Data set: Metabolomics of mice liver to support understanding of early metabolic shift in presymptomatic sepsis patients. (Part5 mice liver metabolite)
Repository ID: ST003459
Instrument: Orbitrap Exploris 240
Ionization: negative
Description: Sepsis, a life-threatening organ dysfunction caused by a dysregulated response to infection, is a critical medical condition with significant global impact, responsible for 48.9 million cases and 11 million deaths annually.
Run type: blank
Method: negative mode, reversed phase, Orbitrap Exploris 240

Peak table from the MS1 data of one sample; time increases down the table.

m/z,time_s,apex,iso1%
218.952,601,3.8e4,-
324.908,601,3.5e4,-
75.009,601,3.1e4,-
186.934,601,3.1e4,-
123.911,601,3.1e4,-
119.033,601,3.0e4,-
621.105,602,4.0e4,-
557.814,602,4.0e4,-
256.921,602,3.9e4,-
553.118,602,3.8e4,-
147.939,602,3.6e4,-
541.823,602,3.4e4,-
341.076,603,9.0e4,-
102.933,603,7.4e4,-
380.069,603,5.1e4,-
146.884,603,4.4e4,-
390.098,603,4.2e4,-
172.894,603,4.1e4,-
417.848,603,4.1e4,-
141.936,603,3.9e4,-
616.769,603,3.9e4,-
418.846,603,3.8e4,-
162.934,603,3.8e4,-
376.119,603,3.3e4,-
538.826,603,3.0e4,-
147.935,603,2.9e4,-
367.877,603,2.9e4,-
591.762,603,2.7e4,-
142.944,603,2.6e4,-
318.069,603,5.3e4,-
370.041,603,4.9e4,-
393.894,603,4.8e4,-
187.097,603,4.0e4,-
388.890,603,3.8e4,-
357.922,603,3.6e4,-
236.920,603,3.4e4,-
350.858,603,3.3e4,-
156.895,603,3.1e4,-
756.739,603,2.8e4,-
84.991,603,2.6e4,-
544.818,604,3.8e4,-
195.855,604,3.6e4,-
199.887,604,3.1e4,-
339.858,604,2.6e4,-
464.803,605,3.4e4,-
179.903,605,3.0e4,-
191.946,605,2.9e4,-
481.793,605,2.7e4,-
321.872,606,3.3e4,-
527.807,606,2.7e4,-
89.941,607,4.2e4,-
218.868,607,3.9e4,-
385.164,607,3.9e4,-
292.883,607,3.7e4,-
225.890,607,3.0e4,-
251.915,607,2.9e4,-
260.917,607,4.9e4,-
384.874,607,3.7e4,-
131.935,607,3.3e4,-
407.879,607,3.3e4,-
262.858,607,3.1e4,-
464.164,607,2.7e4,-
380.922,608,5.1e4,-
507.876,608,4.1e4,-
343.893,608,3.3e4,-
149.004,608,3.2e4,-
860.678,608,3.0e4,-
553.876,608,2.9e4,-
186.853,608,2.7e4,-
148.939,608,2.4e4,-
541.824,608,3.3e4,-
403.850,609,3.8e4,-
468.816,609,3.3e4,-
330.827,609,3.1e4,-
309.174,609,2.3e4,-
270.971,610,4.4e4,-
678.797,610,4.2e4,-
394.817,610,3.6e4,-
348.839,610,3.5e4,-
189.940,610,3.0e4,-
517.780,610,2.6e4,-
209.919,610,4.7e4,-
147.942,610,4.1e4,-
158.939,610,3.8e4,-
766.695,610,3.6e4,-
328.891,610,3.6e4,-
426.104,610,3.3e4,-
321.872,610,2.6e4,-
128.871,610,2.5e4,-
186.934,610,2.5e4,-
159.947,610,2.3e4,-
398.887,611,4.3e4,-
481.793,611,2.7e4,-
463.891,612,3.8e4,-
100.953,612,3.5e4,-
657.717,612,3.0e4,-
550.799,612,3.3e4,-
538.826,612,3.0e4,-
402.851,612,2.8e4,-
147.935,613,3.8e4,-
582.881,613,3.4e4,-
790.696,613,3.3e4,-
454.135,613,2.9e4,-
212.921,614,5.2e4,-
250.884,614,3.8e4,-
372.901,614,3.6e4,-
261.881,614,3.5e4,-
669.749,614,3.4e4,-
248.922,614,3.0e4,-
519.778,614,3.9e4,-
474.781,614,3.5e4,-
178.961,614,3.4e4,-
335.881,614,2.8e4,-
450.841,614,2.5e4,-
327.906,614,2.5e4,-
617.767,615,3.6e4,-
793.691,615,3.4e4,-
238.859,615,3.3e4,-
186.114,615,3.2e4,-
257.920,616,4.8e4,-
756.740,616,3.2e4,-
121.905,616,9.1e4,-
312.836,616,6.3e4,-
397.138,616,4.6e4,-
222.841,616,3.7e4,-
679.705,616,3.4e4,-
141.936,616,3.3e4,-
114.949,616,3.3e4,-
143.914,616,3.0e4,-
464.803,616,2.9e4,-
115.957,616,2.7e4,-
130.940,616,2.7e4,-
523.813,616,2.6e4,-
102.934,617,9.0e4,-
346.864,617,5.3e4,-
182.902,617,4.6e4,-
384.874,617,3.9e4,-
203.074,617,3.3e4,-
641.776,617,2.8e4,-
464.164,617,2.6e4,-
214.926,617,2.6e4,-
244.884,617,2.6e4,-
302.874,618,4.1e4,-
176.949,618,3.8e4,-
199.894,618,3.5e4,-
369.878,618,3.3e4,-
225.890,618,3.1e4,-
178.904,618,3.0e4,-
630.764,618,2.7e4,-
159.887,618,2.5e4,-
173.876,618,4.3e4,-
778.711,618,3.8e4,-
299.259,618,3.6e4,-
407.879,618,3.1e4,-
318.798,619,3.5e4,-
524.775,620,4.9e4,-
199.887,620,4.1e4,-
350.858,620,3.8e4,-
119.033,620,3.1e4,-
654.720,620,3.0e4,-
388.889,620,2.6e4,-
191.932,620,4.3e4,-
256.920,620,3.4e4,-
214.880,620,3.1e4,-
285.853,621,4.7e4,-
406.862,621,4.3e4,-
132.923,621,3.9e4,-
260.902,621,3.5e4,-
468.816,621,3.2e4,-
330.886,621,2.7e4,-
208.977,622,3.6e4,-
582.881,622,3.5e4,-
221.842,622,3.2e4,-
488.808,622,2.3e4,-
102.934,622,8.0e4,-
462.878,622,7.6e4,-
544.818,622,3.8e4,-
233.890,622,3.4e4,-
657.717,622,2.6e4,-
793.690,623,3.9e4,-
455.786,623,3.0e4,-
309.174,623,2.7e4,-
597.789,623,2.6e4,-
190.923,624,3.3e4,-
292.883,624,3.6e4,-
498.850,624,3.5e4,-
236.920,624,2.9e4,-
588.820,624,2.8e4,-
641.777,624,2.6e4,-
174.961,624,2.6e4,-
624.755,625,4.0e4,-
541.824,625,4.0e4,-
426.103,625,3.0e4,-
262.858,625,2.9e4,-
138.899,626,3.2e4,-
193.997,626,2.8e4,-
553.875,626,2.6e4,-
142.929,626,3.9e4,-
156.895,626,3.3e4,-
519.778,626,3.2e4,-
